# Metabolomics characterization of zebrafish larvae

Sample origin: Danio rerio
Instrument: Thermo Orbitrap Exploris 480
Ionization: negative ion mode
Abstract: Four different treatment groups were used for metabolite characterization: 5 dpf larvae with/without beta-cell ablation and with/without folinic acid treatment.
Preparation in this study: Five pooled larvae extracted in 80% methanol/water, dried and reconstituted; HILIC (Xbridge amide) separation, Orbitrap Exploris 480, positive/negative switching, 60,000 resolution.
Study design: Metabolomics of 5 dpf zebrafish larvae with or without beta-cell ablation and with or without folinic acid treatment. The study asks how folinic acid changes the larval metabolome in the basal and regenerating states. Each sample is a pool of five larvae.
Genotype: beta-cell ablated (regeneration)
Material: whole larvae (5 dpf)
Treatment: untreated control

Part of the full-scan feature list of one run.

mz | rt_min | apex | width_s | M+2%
315.254 | 2.35 | 1.6e5 | 9 | -
401.218 | 2.35 | 1.3e5 | 8 | -
188.952 | 2.35 | 1.3e5 | 6 | -
280.122 | 2.35 | 1.2e5 | 8 | -
431.184 | 2.35 | 1.2e5 | 6 | -
221.118 | 2.35 | 1.1e5 | 5 | -
97.612 | 2.35 | 1.1e5 | 4 | -
318.175 | 2.35 | 9.9e4 | 10 | -
332.117 | 2.35 | 9.9e4 | 5 | -
390.195 | 2.35 | 9.5e4 | 4 | -
247.544 | 2.35 | 9.1e4 | 4 | -
251.071 | 2.35 | 8.9e4 | 5 | -
325.119 | 2.35 | 8.2e4 | 3 | -
266.070 | 2.35 | 8.1e4 | 6 | -
243.087 | 2.35 | 7.7e4 | 5 | -
360.149 | 2.35 | 6.6e4 | 6 | -
97.724 | 2.35 | 6.4e4 | 6 | -
492.243 | 2.35 | 6.0e4 | 5 | -
754.604 | 2.37 | 1.2e5 | 13 | -
158.993 | 2.37 | 1.1e5 | 5 | -
226.145 | 2.37 | 6.1e4 | 7 | -
444.188 | 2.38 | 5.9e5 | 5 | -
215.129 | 2.38 | 9.1e4 | 7 | -
180.067 | 2.39 | 6.5e5 | 4 | -
220.065 | 2.39 | 4.9e5 | 7 | -
255.160 | 2.39 | 4.4e5 | 7 | -
300.055 | 2.39 | 3.5e5 | 5 | -
216.031 | 2.39 | 2.9e5 | 5 | -
269.249 | 2.39 | 2.6e5 | 10 | -
192.067 | 2.39 | 2.5e5 | 5 | -
214.153 | 2.39 | 2.5e5 | 6 | -
224.027 | 2.39 | 2.1e5 | 5 | -
178.051 | 2.39 | 1.6e5 | 6 | -
208.047 | 2.39 | 1.5e5 | 5 | -
253.108 | 2.39 | 1.3e5 | 6 | -
719.465 | 2.39 | 1.2e5 | 15 | -
444.276 | 2.39 | 1.2e5 | 6 | -
678.296 | 2.39 | 1.1e5 | 8 | -
177.056 | 2.39 | 1.0e5 | 6 | -
307.264 | 2.39 | 1.0e5 | 11 | -
155.071 | 2.39 | 9.9e4 | 14 | -
252.088 | 2.39 | 9.7e4 | 4 | -
854.493 | 2.39 | 9.1e4 | 7 | -
271.155 | 2.39 | 8.8e4 | 9 | -
287.186 | 2.39 | 8.7e4 | 7 | -
235.098 | 2.39 | 8.1e4 | 5 | -
243.160 | 2.39 | 8.0e4 | 6 | -
162.056 | 2.39 | 7.7e4 | 6 | -
296.114 | 2.39 | 6.3e4 | 5 | -
301.166 | 2.39 | 6.3e4 | 6 | -
267.124 | 2.39 | 6.2e4 | 9 | -
196.910 | 2.39 | 6.1e4 | 3 | -
237.113 | 2.39 | 5.9e4 | 5 | -
151.040 | 2.40 | 6.6e5 | 14 | -
121.030 | 2.40 | 5.2e5 | 6 | -
187.134 | 2.40 | 3.6e5 | 4 | -
209.554 | 2.40 | 3.1e5 | 6 | -
241.039 | 2.40 | 3.1e5 | 5 | -
225.008 | 2.40 | 1.0e5 | 8 | -
225.062 | 2.40 | 9.0e4 | 4 | -
211.046 | 2.40 | 8.0e4 | 3 | -
169.048 | 2.40 | 6.5e4 | 3 | -
249.023 | 2.40 | 6.5e4 | 3 | -
136.016 | 2.40 | 6.0e4 | 5 | -
287.045 | 2.40 | 5.8e4 | 4 | -
144.046 | 2.41 | 3.3e5 | 5 | -
306.138 | 2.41 | 2.9e5 | 7 | -
182.119 | 2.41 | 1.8e5 | 4 | -
397.187 | 2.41 | 1.3e5 | 7 | -
253.075 | 2.41 | 1.3e5 | 6 | -
504.211 | 2.41 | 6.8e4 | 4 | -
417.228 | 2.42 | 1.8e5 | 5 | -
354.059 | 2.42 | 1.5e5 | 5 | -
164.035 | 2.42 | 1.2e5 | 5 | -
271.119 | 2.42 | 5.8e4 | 3 | -
299.027 | 2.43 | 5.0e5 | 5 | -
127.001 | 2.43 | 4.7e5 | 5 | -
318.022 | 2.43 | 3.8e5 | 4 | -
146.025 | 2.43 | 2.2e5 | 7 | -
150.002 | 2.43 | 1.9e5 | 6 | -
300.026 | 2.43 | 9.2e4 | 7 | -
380.033 | 2.43 | 8.5e4 | 4 | -
378.196 | 2.43 | 8.0e4 | 10 | -
294.138 | 2.45 | 5.9e5 | 5 | -
285.207 | 2.45 | 5.4e5 | 7 | -
199.134 | 2.45 | 4.4e5 | 6 | -
154.991 | 2.45 | 3.3e5 | 5 | -
133.992 | 2.45 | 3.2e5 | 7 | -
422.076 | 2.45 | 2.7e5 | 5 | -
229.181 | 2.45 | 2.2e5 | 7 | -
503.208 | 2.45 | 2.1e5 | 7 | -
364.180 | 2.45 | 2.1e5 | 9 | -
795.517 | 2.45 | 1.4e5 | 7 | -
278.107 | 2.45 | 1.3e5 | 6 | -
387.202 | 2.45 | 1.2e5 | 7 | -
156.988 | 2.45 | 1.2e5 | 4 | -
240.045 | 2.45 | 1.0e5 | 5 | -
400.144 | 2.45 | 1.0e5 | 6 | -
830.497 | 2.45 | 9.5e4 | 7 | -
223.076 | 2.45 | 9.0e4 | 3 | -
